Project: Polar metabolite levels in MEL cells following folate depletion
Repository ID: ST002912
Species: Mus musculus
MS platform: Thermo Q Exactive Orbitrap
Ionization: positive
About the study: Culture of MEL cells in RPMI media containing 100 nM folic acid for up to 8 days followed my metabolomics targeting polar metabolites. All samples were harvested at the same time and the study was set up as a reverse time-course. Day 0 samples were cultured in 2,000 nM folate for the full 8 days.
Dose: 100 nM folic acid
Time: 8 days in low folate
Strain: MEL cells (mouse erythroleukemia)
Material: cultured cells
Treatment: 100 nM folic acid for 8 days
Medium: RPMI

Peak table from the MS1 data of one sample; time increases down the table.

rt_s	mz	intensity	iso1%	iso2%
650	357.055	2.1e5	-	-
650	109.028	2.0e5	-	-
650	380.131	8.8e4	-	-
650	240.925	6.8e4	-	-
650	854.121	5.7e4	-	-
651	402.978	6.0e4	-	-
652	283.019	4.3e5	10	-
652	388.030	1.8e5	-	-
652	705.939	1.6e5	-	-
652	631.149	1.1e5	-	-
652	617.697	9.5e4	-	-
655	243.134	1.3e5	-	-
655	203.053	1.3e5	-	-
655	198.076	7.0e4	-	-
656	306.095	2.2e5	-	-
657	746.098	2.5e5	25	-
657	225.016	2.2e5	-	-
657	432.129	2.0e5	11	-
657	313.029	1.3e5	-	-
657	262.139	1.2e5	-	-
657	152.071	1.0e5	-	-
657	98.984	9.9e4	-	-
657	210.076	9.6e4	-	-
657	342.103	8.3e4	-	-
657	308.076	7.0e4	-	-
658	447.067	2.2e5	15	-
659	219.005	4.4e5	-	-
659	237.016	4.2e5	-	-
659	198.097	1.7e5	-	-
659	618.323	1.6e5	-	-
659	708.512	1.3e5	-	-
659	725.925	1.0e5	-	-
659	336.105	8.9e4	-	-
659	255.026	6.9e4	-	-
659	140.995	6.6e4	-	-
659	164.128	6.1e4	-	-
659	195.968	5.9e4	-	-
661	260.044	1.4e5	-	-
662	230.042	4.9e5	-	-
662	710.035	2.5e5	-	-
662	706.082	2.1e5	-	-
662	245.076	1.2e5	-	-
662	136.931	8.8e4	-	-
662	256.175	8.5e4	-	-
662	290.063	8.2e4	-	-
662	380.111	7.3e4	-	-
662	370.098	6.8e4	-	-
662	526.430	6.6e4	-	-
662	332.074	6.5e4	-	-
662	213.094	5.8e4	-	-
664	627.949	7.7e5	26	16
664	338.341	7.4e5	-	-
664	97.991	6.5e5	-	-
664	123.040	2.8e5	-	-
664	553.061	2.4e5	-	-
664	567.969	2.3e5	-	-
664	643.926	2.2e5	-	-
664	218.984	2.1e5	-	-
664	177.958	2.1e5	-	-
664	276.155	1.8e5	-	-
664	816.028	1.3e5	-	-
664	935.032	1.1e5	-	-
664	291.047	1.0e5	-	-
664	304.161	1.0e5	-	-
664	611.976	9.6e4	-	-
664	286.003	7.2e4	-	-
664	349.197	6.4e4	-	-
664	230.066	6.4e4	-	-
665	309.045	3.3e5	-	-
665	525.030	3.1e5	8	-
665	410.025	5.7e4	-	-
666	794.059	4.3e5	25	-
666	551.953	3.6e5	25	-
666	560.925	3.4e5	-	-
666	693.011	2.9e5	-	-
666	601.952	1.7e5	-	-
666	567.931	1.2e5	-	-
666	450.019	1.2e5	-	-
666	948.957	9.8e4	-	-
666	127.000	9.4e4	-	-
666	533.999	8.9e4	-	-
666	563.960	8.2e4	-	-
666	82.014	7.2e4	-	-
666	366.037	6.3e4	-	-
666	518.986	6.0e4	-	-
667	339.345	1.5e5	-	-
669	262.050	6.0e5	-	-
669	205.082	5.6e5	-	-
669	507.963	4.3e5	-	-
669	423.118	4.1e5	13	-
669	194.085	3.3e5	-	-
669	139.018	2.9e5	-	-
669	359.084	2.6e5	-	-
669	289.068	1.6e5	-	-
669	948.708	1.4e5	-	-
669	912.004	1.3e5	-	-
669	207.998	1.3e5	-	-
669	88.039	1.2e5	-	-
669	574.000	1.1e5	-	-
669	344.085	9.3e4	-	-
